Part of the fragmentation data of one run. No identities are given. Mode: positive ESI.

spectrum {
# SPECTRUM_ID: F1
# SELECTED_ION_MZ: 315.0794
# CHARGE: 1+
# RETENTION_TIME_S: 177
136.062[3] 137.123[6] 138.096[5] 154.032[4] 156.090[3] 181.165[3] 182.026[60] 195.034[4] 207.083[2] 211.072[6]
213.145[2] 225.091[5] 239.125[17] 243.070[3] 253.139[7] 255.156[3] 256.201[7] 257.143[100] 258.173[2] 269.150[2]
271.153[8] 297.200[2]
}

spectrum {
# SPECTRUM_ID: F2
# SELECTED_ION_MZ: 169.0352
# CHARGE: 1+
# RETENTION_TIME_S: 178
109.081[4] 123.150[5] 124.140[1] 125.060[5] 126.013[7] 127.112[4] 136.967[4] 139.162[1] 141.032[100] 142.145[3]
151.093[16] 152.021[37]
}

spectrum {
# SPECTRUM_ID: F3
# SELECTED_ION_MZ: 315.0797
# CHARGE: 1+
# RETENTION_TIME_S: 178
136.066[3] 137.176[7] 138.069[6] 154.047[4] 156.038[3] 163.171[2] 168.052[2] 181.115[3] 182.057[56] 195.067[3]
211.072[6] 213.082[2] 225.038[4] 239.117[17] 243.064[3] 253.150[7] 255.127[2] 256.157[8] 257.152[100] 269.087[2]
271.138[9] 297.236[2]
}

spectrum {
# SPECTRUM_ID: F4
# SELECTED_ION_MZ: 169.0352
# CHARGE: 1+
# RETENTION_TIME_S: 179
99.135[1] 109.115[3] 123.165[3] 126.066[9] 127.090[4] 133.134[1] 137.102[3] 141.072[100] 142.160[3] 151.085[13]
152.040[36] 153.045[1]
}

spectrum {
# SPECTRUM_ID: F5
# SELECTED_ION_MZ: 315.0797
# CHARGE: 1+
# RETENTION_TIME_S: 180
136.072[3] 137.179[6] 138.104[7] 154.040[4] 156.080[3] 163.135[2] 181.150[2] 182.093[56] 195.107[4] 207.142[2]
211.126[5] 213.149[2] 225.105[4] 239.166[17] 243.114[3] 253.167[6] 255.136[2] 256.189[6] 257.159[100] 269.098[1]
271.186[8] 297.221[2]
}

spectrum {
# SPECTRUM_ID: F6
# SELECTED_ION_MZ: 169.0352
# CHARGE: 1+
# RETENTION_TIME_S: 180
109.059[4] 111.113[2] 123.125[3] 125.065[3] 126.129[8] 137.103[4] 141.057[100] 142.017[2] 150.182[2] 151.068[15]
151.979[32]
}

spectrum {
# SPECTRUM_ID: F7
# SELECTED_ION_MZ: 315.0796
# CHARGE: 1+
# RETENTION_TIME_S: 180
136.040[3] 137.115[6] 138.087[5] 154.023[4] 155.995[3] 163.122[2] 168.029[2] 181.093[3] 182.042[57] 195.031[3]
211.065[5] 213.075[2] 225.064[4] 239.082[17] 243.050[4] 253.141[6] 255.124[2] 256.144[7] 257.104[100] 269.121[2]
271.088[8] 297.132[2]
}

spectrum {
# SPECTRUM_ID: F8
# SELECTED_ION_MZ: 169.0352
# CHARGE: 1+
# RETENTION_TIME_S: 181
98.102[1] 109.074[3] 111.145[2] 123.082[5] 124.163[1] 125.054[2] 126.027[10] 127.150[3] 133.115[1] 137.030[3]
140.128[1] 141.074[100] 142.076[5] 150.146[1] 151.143[14] 151.993[32] 153.039[1]
}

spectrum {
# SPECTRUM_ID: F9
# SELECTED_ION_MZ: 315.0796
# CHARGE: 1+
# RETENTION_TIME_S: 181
136.152[3] 137.152[7] 138.078[6] 154.013[4] 156.095[3] 163.108[1] 181.158[2] 182.084[57] 195.078[4] 207.094[2]
211.107[6] 213.122[2] 225.102[4] 239.128[18] 243.074[3] 253.186[7] 255.139[3] 256.172[7] 257.166[100] 269.187[2]
271.153[8] 297.196[2]
}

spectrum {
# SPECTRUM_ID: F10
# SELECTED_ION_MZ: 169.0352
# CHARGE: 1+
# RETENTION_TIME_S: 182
113.113[1] 123.127[6] 125.104[3] 126.040[9] 127.041[2] 137.084[2] 141.019[100] 142.085[2] 151.120[14] 152.025[36]
}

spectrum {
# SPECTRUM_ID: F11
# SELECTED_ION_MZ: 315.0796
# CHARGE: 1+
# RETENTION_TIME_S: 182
136.088[3] 137.165[7] 138.099[6] 154.051[4] 156.100[3] 163.091[2] 181.144[2] 182.072[57] 195.094[4] 207.120[2]
211.094[5] 213.149[2] 225.110[3] 239.164[18] 243.126[3] 253.170[7] 255.174[2] 256.180[6] 257.172[100] 269.152[2]
271.177[9] 297.120[3]
}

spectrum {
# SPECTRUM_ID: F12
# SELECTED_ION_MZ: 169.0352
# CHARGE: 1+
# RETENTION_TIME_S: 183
113.058[2] 123.113[5] 125.108[3] 126.108[7] 127.096[4] 133.165[2] 137.140[3] 141.035[100] 142.105[2] 150.108[1]
151.074[14] 152.011[34]
}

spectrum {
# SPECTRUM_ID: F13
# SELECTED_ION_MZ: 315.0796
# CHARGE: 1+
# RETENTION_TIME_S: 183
136.137[3] 137.124[6] 138.080[6] 154.028[4] 155.981[3] 163.113[2] 168.081[1] 181.118[2] 182.075[54] 195.084[4]
211.083[5] 213.115[2] 225.060[4] 239.102[16] 243.052[3] 253.162[7] 255.130[2] 256.136[8] 257.142[100] 269.081[2]
271.122[8] 297.202[3]
}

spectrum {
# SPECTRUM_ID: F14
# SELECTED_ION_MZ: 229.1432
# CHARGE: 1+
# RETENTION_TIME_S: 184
70.099[4] 71.048[1] 83.109[5] 88.106[2] 111.073[7] 117.062[1] 129.084[35] 141.090[4] 142.109[16] 147.065[41]
170.100[2] 183.049[2] 184.988[2] 187.093[1] 193.104[11] 197.069[2] 200.953[2] 211.104[100]
}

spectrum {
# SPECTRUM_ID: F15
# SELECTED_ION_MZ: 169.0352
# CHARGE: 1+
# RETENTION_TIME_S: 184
98.095[1] 109.118[3] 113.114[2] 123.123[4] 125.040[2] 126.047[8] 127.145[4] 137.067[3] 141.043[100] 142.072[3]
150.175[1] 151.083[13] 152.018[34] 153.038[1]
}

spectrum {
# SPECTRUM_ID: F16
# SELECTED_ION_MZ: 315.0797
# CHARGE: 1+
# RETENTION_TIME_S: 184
136.052[3] 137.128[6] 138.076[6] 154.060[4] 156.032[3] 163.079[2] 181.132[3] 182.066[60] 195.067[3] 207.046[2]
211.081[6] 213.110[2] 225.113[4] 239.091[17] 243.017[3] 253.136[6] 255.117[3] 256.153[6] 257.142[100] 269.095[3]
271.084[9] 297.150[3]
}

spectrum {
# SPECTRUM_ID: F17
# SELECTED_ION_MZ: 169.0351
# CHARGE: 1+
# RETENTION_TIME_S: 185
95.103[1] 109.085[3] 111.097[2] 123.108[4] 125.167[3] 126.067[8] 127.070[4] 133.158[2] 137.041[3] 141.026[100]
142.056[4] 151.123[12] 152.059[38]
}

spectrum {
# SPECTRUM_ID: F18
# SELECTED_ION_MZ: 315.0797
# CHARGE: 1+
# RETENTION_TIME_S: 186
136.100[3] 137.156[7] 138.093[6] 154.074[4] 156.081[3] 163.145[2] 181.156[2] 182.065[55] 195.071[4] 207.092[2]
211.094[5] 213.152[2] 225.075[4] 239.138[17] 243.125[2] 253.122[8] 255.143[2] 256.170[7] 257.170[100] 269.097[2]
271.161[10] 297.166[3]
}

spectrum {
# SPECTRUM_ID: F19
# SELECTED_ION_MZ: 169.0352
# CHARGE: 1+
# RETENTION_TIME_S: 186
98.079[1] 99.135[2] 111.104[1] 113.111[1] 123.066[5] 125.073[3] 126.025[8] 127.121[4] 133.079[2] 137.136[2]
141.007[100] 142.038[4] 151.076[13] 151.995[33]
}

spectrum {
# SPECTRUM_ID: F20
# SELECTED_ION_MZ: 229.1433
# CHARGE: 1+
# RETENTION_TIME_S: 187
111.133[7] 124.157[1] 129.132[35] 142.125[14] 147.077[40] 170.172[1] 183.035[1] 185.011[1] 193.158[13] 197.099[2]
201.071[2] 202.089[1] 211.172[100]
}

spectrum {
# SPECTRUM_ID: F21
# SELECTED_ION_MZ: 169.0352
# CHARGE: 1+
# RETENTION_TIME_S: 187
98.138[2] 113.148[1] 126.054[8] 127.086[4] 133.026[1] 137.085[2] 141.040[100] 141.965[2] 151.076[15] 152.000[36]
153.077[2]
}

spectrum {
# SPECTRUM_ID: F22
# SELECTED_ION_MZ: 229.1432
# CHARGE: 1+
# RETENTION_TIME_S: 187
70.081[3] 71.096[2] 111.103[7] 129.062[35] 141.079[5] 142.116[14] 147.070[42] 170.056[2] 183.023[2] 185.051[1]
193.144[13] 197.077[2] 201.173[2] 202.036[2] 211.140[100]
}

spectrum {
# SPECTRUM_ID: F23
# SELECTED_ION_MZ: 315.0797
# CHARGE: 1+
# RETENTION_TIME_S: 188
136.070[4] 137.117[8] 138.053[6] 154.001[4] 155.993[3] 163.186[2] 181.150[3] 182.027[60] 195.057[4] 211.057[6]
225.077[4] 239.113[18] 243.071[2] 253.126[7] 255.086[2] 256.124[7] 257.078[100] 257.803[3] 269.050[2] 271.107[10]
283.197[2] 297.157[4]
}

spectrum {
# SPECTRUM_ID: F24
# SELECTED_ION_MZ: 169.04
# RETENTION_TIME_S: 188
98.085[1] 99.131[1] 109.119[2] 123.090[4] 125.128[2] 126.032[8] 126.999[4] 137.113[2] 141.010[100] 142.001[3]
150.061[1] 151.070[11] 152.010[31] 153.097[1]
}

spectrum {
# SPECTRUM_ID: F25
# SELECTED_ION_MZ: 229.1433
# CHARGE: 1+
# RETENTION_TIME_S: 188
70.086[3] 71.047[2] 83.088[4] 88.068[2] 101.122[3] 111.086[6] 124.126[2] 129.068[34] 141.083[4] 142.065[16]
147.042[40] 170.164[2] 183.031[2] 185.117[1] 193.103[12] 197.101[2] 200.950[2] 202.012[1] 211.108[100]
}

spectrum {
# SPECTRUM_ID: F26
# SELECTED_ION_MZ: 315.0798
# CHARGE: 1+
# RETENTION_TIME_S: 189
136.082[3] 137.157[7] 138.099[5] 154.038[4] 156.037[3] 163.181[2] 181.141[3] 182.062[58] 195.039[3] 207.132[2]
211.074[5] 225.083[4] 239.107[16] 243.098[2] 253.137[7] 255.125[2] 256.166[7] 257.155[100] 269.119[2] 271.156[8]
283.263[2] 297.072[4]
}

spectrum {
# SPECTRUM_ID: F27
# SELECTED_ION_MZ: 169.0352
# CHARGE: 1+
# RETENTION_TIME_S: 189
113.126[2] 123.140[4] 125.104[3] 126.062[8] 127.015[3] 133.151[1] 137.138[2] 141.060[100] 142.107[2] 151.079[11]
152.003[31]
}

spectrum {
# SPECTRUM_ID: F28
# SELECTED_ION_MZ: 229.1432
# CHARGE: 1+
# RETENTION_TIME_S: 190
70.073[3] 83.116[5] 88.086[1] 101.098[2] 111.087[7] 117.108[1] 129.081[36] 141.060[5] 142.085[13] 147.034[43]
170.145[1] 183.070[2] 185.116[1] 187.095[1] 193.123[13] 197.084[2] 200.995[1] 202.023[2] 211.114[100] 212.074[1]
}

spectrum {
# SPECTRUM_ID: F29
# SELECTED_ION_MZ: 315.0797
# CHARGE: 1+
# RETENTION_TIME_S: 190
136.065[4] 137.142[7] 138.092[6] 154.067[4] 156.051[3] 163.095[2] 181.139[2] 182.056[57] 195.077[3] 207.028[2]
211.096[5] 213.128[2] 225.108[3] 239.117[17] 243.158[2] 253.150[7] 255.100[2] 256.165[8] 257.166[100] 269.079[3]
271.128[9] 297.145[3]
}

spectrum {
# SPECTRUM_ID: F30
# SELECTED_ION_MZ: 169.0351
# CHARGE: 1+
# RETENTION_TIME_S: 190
109.132[2] 113.121[2] 123.104[4] 125.121[4] 126.131[7] 127.162[4] 137.091[3] 141.018[100] 142.029[3] 150.156[1]
151.084[12] 152.022[30]
}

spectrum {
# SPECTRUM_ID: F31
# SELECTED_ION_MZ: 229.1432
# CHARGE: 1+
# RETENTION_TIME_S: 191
71.093[1] 88.111[1] 111.103[6] 117.155[2] 129.082[35] 141.079[4] 142.103[16] 147.070[45] 170.127[2] 182.993[2]
185.158[2] 186.091[2] 193.146[13] 197.036[2] 201.195[2] 202.009[4] 211.164[100] 212.146[1]
}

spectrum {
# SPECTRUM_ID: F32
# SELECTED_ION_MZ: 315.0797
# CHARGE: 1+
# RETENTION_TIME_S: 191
136.080[4] 137.149[7] 138.074[5] 154.022[4] 156.045[3] 181.129[2] 182.038[56] 195.050[4] 207.110[2] 211.062[7]
213.126[2] 225.104[5] 239.119[18] 243.107[2] 253.129[7] 255.116[2] 256.190[7] 257.142[100] 269.139[2] 271.108[10]
283.233[2] 297.166[3]
}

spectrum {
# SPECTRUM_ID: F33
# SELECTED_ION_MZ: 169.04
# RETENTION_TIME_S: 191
109.148[2] 125.123[3] 126.062[6] 127.120[3] 133.090[2] 137.008[3] 141.067[100] 142.055[3] 151.114[14] 152.019[33]
153.087[1]
}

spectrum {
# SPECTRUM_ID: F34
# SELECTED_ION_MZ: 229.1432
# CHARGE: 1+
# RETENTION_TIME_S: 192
83.114[4] 88.117[2] 111.119[7] 129.049[38] 141.185[4] 142.094[14] 147.076[43] 170.107[2] 183.066[2] 184.038[1]
185.041[2] 193.102[12] 196.984[3] 201.017[2] 202.057[3] 211.132[100]
}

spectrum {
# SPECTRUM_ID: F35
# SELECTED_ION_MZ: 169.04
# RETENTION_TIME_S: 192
99.136[1] 109.117[3] 111.137[1] 125.111[2] 126.077[7] 127.129[3] 137.081[3] 141.063[100] 142.000[3] 151.079[13]
152.021[32]
}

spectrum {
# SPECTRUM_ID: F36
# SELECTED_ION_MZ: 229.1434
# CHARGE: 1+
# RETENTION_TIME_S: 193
70.079[3] 101.048[2] 111.076[6] 124.116[1] 129.083[34] 141.149[5] 142.108[14] 147.065[42] 170.073[1] 183.107[3]
185.097[2] 187.153[1] 193.095[11] 197.110[2] 201.031[2] 201.973[2] 211.133[100]
}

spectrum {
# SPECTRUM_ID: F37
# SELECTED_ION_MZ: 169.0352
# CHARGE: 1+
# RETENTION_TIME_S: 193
98.131[2] 109.129[2] 111.128[1] 123.122[4] 125.069[3] 125.998[9] 127.110[3] 133.148[1] 137.018[2] 141.066[100]
141.969[4] 151.084[12] 152.014[32]
}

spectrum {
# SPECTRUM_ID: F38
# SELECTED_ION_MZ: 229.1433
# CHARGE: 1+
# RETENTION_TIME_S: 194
71.058[1] 83.089[5] 101.107[3] 111.097[7] 117.062[1] 129.068[34] 141.067[4] 142.111[13] 147.067[42] 170.199[2]
173.162[1] 183.046[2] 185.088[2] 186.117[1] 193.117[12] 197.093[3] 201.089[2] 202.042[2] 211.131[100]
}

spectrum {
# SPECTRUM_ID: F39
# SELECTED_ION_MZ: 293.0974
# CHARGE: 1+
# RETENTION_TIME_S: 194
114.151[3] 132.142[100] 203.094[3] 247.122[72] 249.076[2] 265.027[1] 275.087[3]
}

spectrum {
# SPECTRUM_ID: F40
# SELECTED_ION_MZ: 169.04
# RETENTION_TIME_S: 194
123.108[4] 126.068[9] 127.039[3] 137.059[2] 139.137[1] 141.043[100] 142.009[2] 150.152[1] 151.083[12] 152.034[30]
}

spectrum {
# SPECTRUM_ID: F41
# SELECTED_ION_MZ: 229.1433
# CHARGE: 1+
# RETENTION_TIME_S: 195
83.072[4] 101.085[3] 111.069[6] 117.013[1] 124.075[1] 129.070[34] 141.096[5] 142.072[11] 147.041[40] 170.161[1]
183.091[2] 185.104[2] 193.095[14] 196.961[2] 201.150[2] 201.926[2] 211.103[100] 211.783[3]
}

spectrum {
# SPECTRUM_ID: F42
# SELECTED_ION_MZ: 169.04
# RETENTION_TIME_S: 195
123.068[4] 126.047[8] 127.042[3] 137.104[3] 141.021[100] 141.984[3] 151.055[11] 152.020[34]
}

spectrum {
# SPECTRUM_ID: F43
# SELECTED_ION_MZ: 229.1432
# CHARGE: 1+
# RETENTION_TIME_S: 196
70.080[3] 83.097[4] 111.083[8] 117.122[2] 124.101[1] 129.040[36] 141.084[5] 142.095[11] 147.063[40] 170.157[1]
183.146[2] 185.021[2] 193.091[11] 197.108[2] 201.093[2] 201.935[3] 211.131[100]
}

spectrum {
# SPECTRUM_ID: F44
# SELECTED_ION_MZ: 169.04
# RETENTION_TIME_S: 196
123.116[3] 125.154[3] 126.070[10] 127.139[2] 133.131[1] 137.076[2] 141.052[100] 142.102[3] 151.093[10] 152.011[33]
}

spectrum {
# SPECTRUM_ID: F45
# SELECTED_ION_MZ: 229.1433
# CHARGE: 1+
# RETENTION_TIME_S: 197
83.113[5] 101.065[3] 111.040[7] 129.063[34] 141.073[5] 142.080[12] 147.040[41] 170.158[1] 183.070[1] 184.994[2]
186.001[1] 193.078[11] 197.015[2] 200.967[1] 201.948[2] 211.117[100]
}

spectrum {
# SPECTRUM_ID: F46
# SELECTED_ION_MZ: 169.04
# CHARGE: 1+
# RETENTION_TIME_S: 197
109.104[2] 125.104[2] 126.037[8] 127.089[4] 133.164[1] 137.012[2] 141.040[100] 142.014[4] 151.104[14] 152.010[37]
153.119[1]
}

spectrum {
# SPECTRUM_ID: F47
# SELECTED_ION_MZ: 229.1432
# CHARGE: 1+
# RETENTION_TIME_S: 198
71.072[1] 111.080[6] 117.139[2] 129.052[31] 141.101[5] 142.105[14] 147.051[41] 169.130[1] 170.045[2] 183.136[2]
185.023[2] 193.100[12] 197.122[2] 201.031[3] 201.988[3] 211.104[100]
}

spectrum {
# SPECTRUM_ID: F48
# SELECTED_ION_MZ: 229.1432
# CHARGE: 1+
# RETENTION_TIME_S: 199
70.065[2] 83.051[4] 111.080[7] 129.059[36] 141.103[4] 142.095[14] 147.048[41] 169.182[1] 170.222[2] 173.205[1]
182.990[2] 185.012[2] 187.073[1] 193.105[12] 197.092[2] 201.000[2] 201.966[3] 211.100[100]
}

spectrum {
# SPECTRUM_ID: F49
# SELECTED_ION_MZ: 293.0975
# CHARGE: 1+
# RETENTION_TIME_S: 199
132.158[100] 134.124[3] 202.982[3] 247.129[79] 249.092[3] 261.142[2] 265.143[1] 275.055[4]
}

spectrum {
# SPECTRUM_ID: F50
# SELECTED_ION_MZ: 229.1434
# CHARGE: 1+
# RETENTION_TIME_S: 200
70.090[3] 71.066[2] 83.057[5] 88.090[2] 101.113[3] 111.101[7] 124.097[1] 129.056[35] 141.074[5] 142.107[15]
147.053[41] 170.052[2] 183.069[2] 185.113[2] 193.088[12] 196.969[2] 201.040[2] 201.942[2] 211.084[100] 211.768[3]
}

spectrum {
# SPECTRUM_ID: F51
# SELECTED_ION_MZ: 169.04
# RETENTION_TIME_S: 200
113.131[1] 125.042[3] 126.067[11] 127.096[3] 133.144[1] 136.981[2] 141.050[100] 142.053[3] 151.091[10] 152.042[35]
152.971[1]
}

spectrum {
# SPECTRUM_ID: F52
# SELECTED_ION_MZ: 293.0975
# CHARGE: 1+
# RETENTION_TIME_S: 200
132.159[100] 134.116[4] 202.959[4] 228.978[1] 247.116[73] 249.098[3] 265.015[1] 275.088[4]
}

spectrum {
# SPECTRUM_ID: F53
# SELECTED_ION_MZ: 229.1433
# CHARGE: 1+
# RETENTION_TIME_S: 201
70.016[2] 101.106[3] 111.086[6] 117.136[1] 124.029[2] 129.058[37] 141.057[5] 142.077[12] 147.053[42] 169.033[1]
183.098[2] 185.095[2] 187.081[1] 193.085[12] 197.133[2] 201.058[2] 201.936[3] 211.086[100]
}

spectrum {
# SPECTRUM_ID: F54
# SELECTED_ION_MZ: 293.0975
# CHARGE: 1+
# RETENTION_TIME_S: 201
88.104[1] 102.107[2] 104.120[1] 132.126[100] 134.084[3] 161.103[1] 202.900[4] 228.960[1] 230.882[1] 247.092[72]
249.009[2] 261.245[1] 264.885[2] 275.194[5]
}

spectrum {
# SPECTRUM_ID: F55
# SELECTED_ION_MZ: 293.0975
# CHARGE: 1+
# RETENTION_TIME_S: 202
114.155[3] 132.141[100] 202.938[5] 229.003[1] 247.150[75] 249.159[3] 261.045[1] 265.124[2] 275.026[5]
}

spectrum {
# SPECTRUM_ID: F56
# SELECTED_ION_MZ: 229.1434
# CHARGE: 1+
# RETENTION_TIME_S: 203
101.122[3] 111.065[6] 117.105[1] 124.122[1] 129.063[36] 141.089[4] 142.099[14] 147.093[44] 183.037[2] 185.067[2]
185.972[1] 193.129[13] 197.007[2] 201.072[2] 202.030[4] 211.119[100]
}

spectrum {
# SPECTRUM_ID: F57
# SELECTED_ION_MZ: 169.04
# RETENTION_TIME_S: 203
98.111[1] 123.140[3] 125.166[2] 126.126[8] 127.149[3] 133.116[1] 141.097[100] 142.098[4] 151.082[10] 152.057[36]
153.054[1]
}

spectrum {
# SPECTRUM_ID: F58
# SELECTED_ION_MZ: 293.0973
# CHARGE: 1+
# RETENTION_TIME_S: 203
114.144[3] 132.156[100] 134.118[4] 202.966[6] 228.982[2] 231.021[2] 247.167[79] 249.124[3] 265.002[1] 275.080[5]
}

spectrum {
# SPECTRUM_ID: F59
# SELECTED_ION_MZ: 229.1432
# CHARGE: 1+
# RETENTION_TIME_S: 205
70.066[2] 111.080[6] 117.088[1] 124.146[1] 129.074[33] 141.072[6] 142.135[13] 147.057[43] 170.194[1] 183.091[2]
184.084[1] 185.129[2] 187.176[1] 193.110[11] 197.155[1] 201.056[2] 202.035[3] 211.104[100]
}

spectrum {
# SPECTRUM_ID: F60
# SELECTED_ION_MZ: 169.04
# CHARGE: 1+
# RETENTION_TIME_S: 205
109.103[2] 126.096[10] 127.131[4] 133.107[1] 137.121[2] 141.055[100] 142.060[5] 151.102[11] 152.041[33]
}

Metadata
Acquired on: LTQ Orbitrap Velos (Thermo Scientific)
Run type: pooled QC
Project: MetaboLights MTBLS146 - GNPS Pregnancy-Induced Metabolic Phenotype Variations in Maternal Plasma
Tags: Homo sapiens
